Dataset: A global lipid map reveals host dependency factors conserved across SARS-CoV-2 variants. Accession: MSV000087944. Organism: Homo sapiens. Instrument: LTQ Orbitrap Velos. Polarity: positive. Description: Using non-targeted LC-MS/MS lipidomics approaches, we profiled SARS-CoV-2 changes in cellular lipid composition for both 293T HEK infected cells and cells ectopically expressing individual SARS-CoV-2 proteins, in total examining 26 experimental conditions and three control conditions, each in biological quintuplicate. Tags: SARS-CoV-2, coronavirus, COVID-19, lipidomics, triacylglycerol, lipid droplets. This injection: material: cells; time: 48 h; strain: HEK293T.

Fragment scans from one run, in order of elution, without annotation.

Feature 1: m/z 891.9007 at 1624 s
# m/z	height
268.3312	6.5
605.6951	100.0
606.3166	51.1

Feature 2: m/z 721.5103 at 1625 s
# m/z	height
184.1911	100.0
185.1140	18.2
199.2350	9.0
321.3667	11.8
337.3065	20.9
352.6886	14.7
366.3062	15.1
382.4104	12.0
383.1483	14.6
397.3984	20.7
455.4745	12.9
464.4565	10.1
465.3956	15.1
469.3099	11.1
519.3953	10.8
524.5095	14.1
539.6622	9.1
541.4977	11.1
559.5608	10.3
576.4034	9.4
577.5933	16.0
579.4147	14.5
581.6140	49.1
595.6097	24.2
613.8491	9.4
619.3929	11.1
636.5453	12.9
639.2075	13.2
653.2318	16.7
661.3572	71.6
663.6234	55.3
673.9311	16.5
678.4875	46.4
702.8513	27.2
703.7410	88.7
704.6744	15.6

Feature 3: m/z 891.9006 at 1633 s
# m/z	height
268.3016	6.7
338.3077	15.2
341.3546	100.0
605.6019	72.3
891.9015	3.4

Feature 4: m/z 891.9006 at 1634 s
# m/z	height
268.3270	5.2
341.6529	100.0
605.5565	49.9
606.1854	66.6

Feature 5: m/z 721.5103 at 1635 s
# m/z	height
184.1566	70.7
185.0992	9.8
251.8798	8.6
253.1958	14.2
291.3263	8.1
319.7525	9.0
345.3504	7.6
364.4050	27.0
365.3986	24.2
366.3878	8.1
382.2923	7.6
397.2921	51.8
409.5023	18.2
443.3134	8.6
464.4681	10.3
517.0727	9.2
521.6352	10.4
533.4993	8.4
551.6822	9.9
561.7647	7.5
579.9146	14.2
580.7140	10.6
581.5240	18.4
591.6014	7.5
595.8052	13.6
607.5943	9.7
623.5214	10.9
636.6393	12.6
639.4093	21.0
653.3613	11.3
661.3168	40.2
663.5530	20.4
677.8405	14.8
702.8897	67.3
703.7981	100.0
704.5432	11.7

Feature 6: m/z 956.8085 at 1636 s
# m/z	height
478.2928	32.0
496.4196	20.8
590.5140	8.7
601.5407	7.7
625.4629	15.6
652.7918	8.2
657.6009	100.0
658.5815	80.2
669.8663	9.8
671.6245	20.7
672.5514	25.1
673.5793	15.9
674.5556	22.5
675.5917	12.3
692.4881	25.8
699.9959	22.9
700.7629	24.5
718.6703	82.1
728.1469	10.4
746.6483	12.9
773.9587	21.0
828.5656	7.7
841.9268	8.1
843.1476	9.0
882.5431	8.2
896.7347	49.8
897.8849	8.1
898.5867	12.4
910.6641	16.7
911.8029	8.9
913.9117	20.7
920.0836	7.7
922.6865	8.1
937.9821	18.5
938.9725	54.1
940.5134	10.5

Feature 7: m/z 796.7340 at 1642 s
# m/z	height
494.5694	4.4
495.4570	21.2
496.4786	54.9
497.4608	53.0
521.4593	21.9
522.4839	75.5
523.4568	93.7
524.4805	61.3
525.4645	68.0
537.4332	1.4
549.5176	21.8
550.4858	64.3
551.4920	100.0
552.4441	9.4
553.5318	8.5
577.6604	9.8
578.5551	37.2
579.5253	52.0
606.5508	1.5
607.5994	1.8
737.6302	5.7
753.6974	1.1
763.3531	1.6
778.7297	8.0
779.6435	24.9

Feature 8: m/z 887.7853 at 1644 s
# m/z	height
105.8644	22.2
141.1698	19.5
146.1275	25.5
184.0762	100.0
256.2982	20.8
324.0400	41.5
395.8532	25.5
410.3038	23.5
419.1619	22.8
472.8452	22.9
520.2505	22.1
545.3006	35.6
607.9703	24.4
628.4329	25.8
653.2567	24.0
670.5024	26.3
827.7106	39.5
832.4429	24.9

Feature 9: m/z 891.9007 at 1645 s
# m/z	height
268.3015	6.8
338.3075	14.5
341.3544	100.0
605.6015	73.4
891.9020	3.7

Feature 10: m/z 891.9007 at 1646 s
# m/z	height
268.3313	5.9
605.7057	100.0
606.3124	50.8
873.9760	1.0

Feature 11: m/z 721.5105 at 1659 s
# m/z	height
184.1318	100.0
185.0645	13.1
273.0549	17.6
316.3113	20.3
336.3269	12.7
338.3495	17.1
371.4355	9.9
382.4281	49.4
397.2953	37.5
460.4628	9.1
501.3224	10.8
511.4288	9.2
513.1639	14.3
549.5518	14.9
554.3217	26.3
556.3346	12.8
573.7772	16.8
575.7032	21.6
577.6821	45.0
581.3110	12.1
585.2340	9.0
597.5738	43.2
609.6237	21.4
616.6774	9.7
629.6785	12.1
638.6959	20.2
639.5800	16.6
653.5520	9.3
660.5940	27.1
661.5204	38.0
663.5815	22.0
677.5875	17.0
678.8337	37.2
702.8701	17.7
703.6367	91.9
704.5037	30.3

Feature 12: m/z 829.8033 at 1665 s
# m/z	height
523.8292	100.0
524.6248	1.2
546.5873	1.1
569.1959	1.1
570.4988	87.2
571.2938	50.3
572.4503	1.2
600.5441	1.2
812.7520	8.5

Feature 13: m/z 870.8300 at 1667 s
# m/z	height
184.0839	15.2
344.4249	19.2
513.5140	38.5
547.6169	21.6
570.4686	53.7
578.7129	29.7
588.3826	6.9
593.4574	19.6
603.8565	26.7
626.3666	10.6
674.5780	30.8
684.8184	5.1
699.4418	23.2
758.7040	19.8
794.2837	24.4
798.5305	52.6
812.8743	27.1
823.4892	48.4
824.8560	100.0
829.0335	12.9
837.8839	35.6
843.1109	35.9
851.8629	28.3
852.9751	63.6
853.9504	80.3

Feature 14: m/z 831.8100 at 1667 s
# m/z	height
523.5334	10.5
524.5727	26.5
525.5527	19.5
549.6780	1.1
570.0600	2.3
570.7878	35.4
571.6769	100.0
572.6136	84.0
573.2517	4.5
574.4662	1.4
575.6645	2.7
602.6651	1.2
603.6693	1.6
813.7264	4.5
814.8431	9.0

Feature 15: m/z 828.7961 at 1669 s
# m/z	height
523.4778	30.9
524.4825	2.6
543.5153	2.5
544.8101	1.8
545.5206	31.9
546.4926	11.1
549.5095	7.3
550.5344	3.0
551.5370	2.2
568.7203	7.0
569.5788	100.0
570.1950	2.8
571.4857	52.8
572.4999	20.7
573.4949	10.9
574.4938	4.5
577.5499	6.1
578.6074	3.2
599.5102	43.5
600.5107	20.0
601.4733	1.5
627.5264	1.3
811.7266	4.3

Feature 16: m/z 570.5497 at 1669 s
# m/z	height
121.0685	7.1
123.0587	6.3
125.0813	2.8
135.0591	10.1
136.1284	1.3
137.1053	5.0
150.1371	1.3
153.1238	3.0
157.1418	1.1
163.1285	3.6
167.1846	1.0
177.2004	1.2
207.2409	4.2
212.2643	1.2
223.2551	1.2
225.1882	53.2
254.3054	25.3
271.3367	7.7
272.3028	100.0
283.2243	2.7
299.2822	15.3
310.3494	1.0
328.3413	13.5
496.5485	10.6
514.6116	1.9
570.5488	5.2

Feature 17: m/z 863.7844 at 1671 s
# m/z	height
268.3343	5.4
269.2430	4.6
330.3272	4.0
381.1192	3.1
447.4664	4.7
449.7168	5.7
530.6015	5.5
535.7792	7.3
536.5306	6.1
555.7534	5.8
562.4485	6.5
563.5275	46.2
564.5100	100.0
575.5378	10.5
576.4822	26.8
577.6436	77.2
578.6622	4.7
581.5470	9.5
585.5081	5.3
591.6850	18.7
592.6732	41.6
603.4272	5.3
604.5792	30.2
607.6917	12.1
609.5226	6.0
612.3226	4.3
617.5040	3.9
747.6893	3.4
776.4139	5.3
781.3442	4.3
803.9169	10.4
804.7554	4.6
821.6119	3.6
846.0739	17.9
846.8287	28.7
859.0800	3.3

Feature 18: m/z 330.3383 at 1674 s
# m/z	height
102.0083	31.9
106.0795	100.0
118.9667	11.9
268.3315	36.7
270.1038	25.1
288.2603	32.8
313.3697	24.6
330.3420	76.4

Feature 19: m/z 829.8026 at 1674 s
# m/z	height
523.5194	13.6
524.5159	22.7
546.5126	1.8
547.4793	1.4
569.7051	3.1
570.6212	57.2
571.5797	100.0
572.4964	4.9
573.5047	6.3
574.4748	2.8
575.5218	2.4
600.5795	1.5
601.5361	2.5
813.7146	5.3

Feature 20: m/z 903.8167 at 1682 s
# m/z	height
291.2798	3.1
292.0195	2.5
393.4435	5.3
535.4718	4.3
562.5522	2.8
577.5388	8.7
578.6177	17.0
579.5396	6.9
580.6838	6.1
597.6861	4.1
599.4438	12.3
600.5653	7.0
601.7965	10.1
602.6543	14.4
603.6904	19.4
604.6658	26.8
605.6407	15.9
606.6616	10.9
617.6825	4.5
619.6845	4.9
621.6136	3.4
628.5870	3.1
629.7346	9.6
630.6880	16.1
632.7256	4.1
647.5894	10.7
676.5830	2.9
757.8394	3.3
843.8013	14.9
845.6705	6.0
867.9753	4.0
868.7946	23.4
873.8557	3.3
886.7181	100.0
887.5634	2.8
894.3617	3.7

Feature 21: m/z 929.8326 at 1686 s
# m/z	height
94.0232	19.7
97.9859	17.2
99.1268	17.1
107.1179	20.0
128.9990	16.9
130.1004	18.1
163.0391	18.4
184.0749	41.8
203.0146	23.4
316.3354	22.0
351.2345	40.6
355.4180	28.1
381.8660	19.2
579.5406	65.6
594.5261	21.7
601.5163	42.1
607.3665	20.1
625.5355	20.7
645.4923	83.3
673.3317	21.5
673.5231	100.0
674.7879	19.2
687.0081	32.1
741.5825	25.1
822.6984	21.7
911.6733	40.5

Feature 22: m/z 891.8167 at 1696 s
# m/z	height
268.3018	5.0
338.3074	11.4
341.2753	1.2
341.3545	100.0
605.6014	71.2

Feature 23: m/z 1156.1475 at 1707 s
# m/z	height
268.3018	9.4
269.3053	2.1
338.3078	24.7
339.3110	6.7
587.5909	1.7
605.4294	1.0
605.6024	100.0
606.6055	61.1
607.6082	3.4
1156.1459	1.8

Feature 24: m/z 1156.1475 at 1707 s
# m/z	height
268.3286	5.6
338.3545	16.3
587.6816	2.5
605.6469	100.0
606.3077	61.9
1138.1023	13.0

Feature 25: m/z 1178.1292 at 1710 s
# m/z	height
130.9040	5.3
131.0154	4.6
131.1269	1.3
840.8315	0.7
1160.1216	1.0
1178.1300	100.0

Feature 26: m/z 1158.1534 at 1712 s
# m/z	height
268.3017	9.4
269.3050	4.2
338.3076	23.1
339.3108	13.4
340.3146	2.0
587.5914	1.3
588.5927	1.3
605.6021	64.2
606.6052	100.0
607.6085	33.0
1158.1538	4.3

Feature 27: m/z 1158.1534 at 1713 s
# m/z	height
268.3237	1.6
338.3423	5.4
339.3523	2.4
605.9564	100.0
606.9493	95.2
607.7198	11.3
1139.2277	5.6
1140.1837	2.5

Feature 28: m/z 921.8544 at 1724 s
# m/z	height
269.0656	17.2
317.3884	10.9
413.1888	12.7
497.3113	9.4
515.6123	13.2
553.4437	14.1
563.4599	80.4
565.7150	13.7
582.5952	11.3
590.3056	9.3
591.7976	19.4
593.0258	35.2
594.6090	16.5
611.5743	26.6
615.5994	25.7
616.6882	11.5
621.5633	29.9
623.5851	28.0
625.6022	11.5
627.7056	29.9
631.6573	11.4
632.5989	12.4
635.8094	44.0
637.5541	61.0
639.6704	100.0
645.8629	13.4
651.5295	39.5
653.7074	13.4
665.6072	11.8
667.8929	15.8
683.5354	13.0
709.8546	11.4
825.7950	9.7
892.6535	10.6
904.1672	50.3
904.8820	12.7

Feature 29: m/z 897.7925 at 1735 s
# m/z	height
559.5101	0.8
565.5498	1.4
573.4933	2.8
577.5056	1.6
579.5532	3.3
585.4760	4.9
587.5494	10.6
591.5413	10.7
593.5894	5.2
599.5246	14.6
601.5462	23.3
605.5790	6.6
612.9139	2.0
613.5493	77.9
615.5197	35.4
619.5759	5.4
627.5615	43.9
629.5468	5.6
641.5416	41.0
643.6003	1.4
655.5892	3.7
669.5969	1.7
839.8305	0.9
897.8004	100.0

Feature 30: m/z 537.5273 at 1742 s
# m/z	height
113.0544	11.7
123.1148	10.2
127.1505	18.6
131.1523	1.2
137.1086	9.3
141.1664	21.0
169.0952	24.2
183.2349	7.7
197.2442	5.2
207.0782	3.3
221.1775	5.8
239.2988	25.0
257.2943	9.1
259.2984	2.0
269.2481	5.9
280.3185	6.8
281.2744	100.0
282.3280	5.6
283.2387	1.4
297.3338	33.9
324.7024	1.3
449.5368	2.9
477.3338	1.6
479.3625	3.2
480.2270	1.4
519.9409	17.3
520.6521	2.5

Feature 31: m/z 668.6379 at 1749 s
# m/z	height
149.1716	4.0
161.1563	5.2
197.1325	4.2
222.1919	0.9
311.2823	7.3
312.3882	12.8
313.3687	17.5
338.4196	50.9
339.3753	1.5
340.2934	4.4
341.4084	5.6
342.3895	3.8
356.4383	13.2
369.4184	14.9
381.3661	0.9
383.3496	3.0
388.1189	5.1
401.2767	1.3
402.3151	2.2
417.2047	0.7
457.3514	3.4
505.3295	3.8
510.4474	3.8
524.5605	7.0
543.0488	2.4
543.7540	7.0
578.4832	12.0
608.5405	4.3
612.2610	1.4
624.8231	3.5
627.1320	1.1
650.1385	29.2
650.9056	41.8
651.7174	3.1
659.9404	7.7
668.6282	100.0

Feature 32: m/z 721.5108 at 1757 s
# m/z	height
184.0859	38.0
185.1351	17.1
253.2613	10.7
366.4345	16.8
372.4321	9.2
381.2460	8.7
385.3957	10.3
441.3160	14.7
443.4128	11.3
473.4622	10.1
493.4326	12.3
504.6514	9.8
513.4105	9.9
540.7759	10.5
570.6992	10.3
575.5273	24.3
581.2462	17.0
594.6371	11.6
595.9512	9.3
597.6228	13.4
605.3857	12.6
606.0518	16.3
623.6098	11.5
635.1666	11.5
636.3602	9.4
639.4784	18.2
648.6890	13.7
660.8701	13.5
661.6942	26.1
663.3666	24.6
677.6095	15.4
686.0317	28.2
689.6953	9.2
701.4559	12.1
702.8339	34.7
703.7432	100.0

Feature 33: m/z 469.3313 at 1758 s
# m/z	height
169.1848	1.5
171.0885	4.5
199.2162	1.3
227.2421	1.0
251.0912	1.3
303.1053	1.4
325.3359	1.0
327.3300	2.4
328.1982	1.2
329.1935	100.0
331.1981	1.2
343.3596	1.2
351.3184	1.6
365.3159	1.4
377.3247	1.5
383.2220	1.1
384.3115	1.8
387.1073	9.0
387.7436	1.8
401.4217	4.5
409.1087	12.0
411.3997	11.7
427.2924	1.7
433.3575	1.4
434.4057	1.3
435.5009	1.4
451.2847	11.6
452.3344	3.4
460.9328	1.1

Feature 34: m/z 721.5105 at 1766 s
# m/z	height
184.1357	72.3
255.2242	13.6
343.1895	13.6
350.3414	11.0
351.1801	9.5
382.4568	18.0
389.2713	9.4
397.3286	80.6
408.4366	8.6
415.2673	9.2
429.3649	14.9
445.4774	8.2
491.4459	27.5
501.5894	14.5
524.3660	13.7
549.5687	22.2
557.3962	23.9
559.7213	9.3
575.5024	9.8
578.9964	14.6
581.8653	15.9
584.7021	11.9
607.2767	9.8
623.7891	8.6
639.5173	31.5
647.4913	13.7
661.6250	33.6
663.5693	56.3
665.5511	37.1
675.7460	24.0
677.7040	10.6
687.4645	28.8
693.7496	20.6
702.6916	90.0
703.6039	100.0
704.7956	11.2

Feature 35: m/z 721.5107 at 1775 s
# m/z	height
166.1123	8.0
184.0752	30.7
249.1073	9.9
282.0387	11.1
339.1547	8.5
366.0091	10.7
380.3166	13.8
382.3442	20.2
397.3162	28.9
415.0766	8.5
435.3148	13.0
443.1760	16.6
492.9619	8.1
528.8099	8.2
551.3600	9.0
572.8965	12.4
577.1799	12.5
581.5307	21.5
595.1915	21.8
597.5324	10.4
603.0259	13.5
620.6371	9.5
633.5680	9.3
634.8947	9.5
636.2145	27.1
636.8958	13.0
639.2441	31.6
646.9814	12.5
652.9816	8.3
658.7668	9.1
660.9000	12.0
661.6639	16.8
663.4549	59.1
675.6181	14.6
702.6328	34.2
703.7266	100.0

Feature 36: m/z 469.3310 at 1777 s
# m/z	height
162.8540	1.0
230.2878	1.0
297.1880	2.1
309.0079	1.3
327.2714	2.2
329.1632	100.0
369.1143	1.2
371.2376	1.0
379.1882	1.2
384.1910	3.0
385.4596	1.3
386.6518	2.0
387.2994	9.8
395.1196	1.3
397.7150	1.2
401.0172	2.0
409.2528	3.0
411.2460	15.2
427.2309	2.1
435.5245	1.3
438.5165	1.9
450.4759	1.2
451.3487	8.3
452.3142	4.5
461.2161	1.4

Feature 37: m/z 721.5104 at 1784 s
# m/z	height
183.9110	82.3
317.3529	15.8
329.1831	14.3
339.2767	14.1
361.3240	14.5
366.6596	36.0
397.4335	41.6
400.3363	11.6
415.2662	14.6
425.3954	17.5
438.3902	15.2
439.7653	14.4
443.3483	11.1
445.6809	14.6
493.3720	13.4
539.5914	20.5
574.6415	25.2
576.7424	20.0
580.6805	26.5
581.4035	33.4
595.4146	32.0
597.5740	22.6
603.0884	11.3
604.7172	16.0
605.3420	23.2
636.1799	21.9
639.1707	34.7
653.2262	15.9
661.2134	47.6
663.3784	100.0
663.9925	12.6
679.2587	16.9
684.9552	23.8
702.7829	91.4
703.7529	97.8
711.6448	11.0

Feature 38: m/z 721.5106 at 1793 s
# m/z	height
184.1025	47.0
237.1484	17.0
290.3341	8.7
301.1434	19.2
373.4473	24.3
381.2043	8.7
382.4099	12.8
397.2236	67.9
415.2828	22.7
437.5068	12.2
443.3802	28.6
464.4097	17.2
489.4677	20.4
533.5237	27.6
538.7512	13.0
549.5279	12.4
551.5618	8.9
571.6734	9.8
573.5927	19.1
581.4722	17.1
585.4795	10.0
595.7090	17.6
597.5247	66.5
605.5444	42.5
615.6790	12.8
621.5524	13.5
633.5927	13.4
636.5205	33.3
639.2924	39.7
660.8107	29.0
661.7372	21.3
663.4699	100.0
677.5002	10.7
689.7113	12.2
702.8771	88.7
704.4566	22.5

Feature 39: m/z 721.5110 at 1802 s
# m/z	height
184.0268	73.6
202.0440	15.0
347.3970	17.0
366.3066	24.8
381.4224	15.2
383.3526	15.4
387.1501	16.0
397.4495	57.5
437.2607	18.2
482.4052	15.9
495.7113	17.2
499.3989	19.6
516.4793	18.5
540.3883	26.0
571.2995	34.3
574.8403	49.8
575.5767	22.0
577.3945	29.2
581.6051	20.8
589.5392	25.5
595.5255	32.4
599.9913	20.5
636.4636	24.6
639.4088	73.0
652.8879	48.0
653.6172	34.9
661.5066	90.0
663.4652	100.0
664.8810	19.5
675.5563	16.3
677.3115	18.9
678.7648	33.7
702.6610	76.5
703.7602	31.2
704.4964	41.6
712.9024	17.4

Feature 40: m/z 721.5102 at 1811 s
# m/z	height
184.0494	21.0
227.1603	16.1
309.1189	11.5
329.1276	15.9
337.4088	10.5
397.3948	56.5
423.2701	13.1
437.2198	13.6
464.2745	10.9
493.3439	10.0
521.4036	10.7
523.5301	15.7
531.3279	9.8
554.5543	10.2
557.2895	9.9
563.7060	10.8
571.0337	14.3
575.6489	18.3
576.9691	9.7
581.7542	10.7
585.5245	11.2
595.2883	21.1
597.6066	11.9
635.5530	12.8
636.3348	35.0
637.3953	16.7
639.2752	54.4
653.3502	20.9
660.8295	16.0
661.6539	17.4
663.3892	100.0
664.5903	20.5
676.6436	10.7
687.9550	10.4
702.6422	43.1
703.6446	47.9
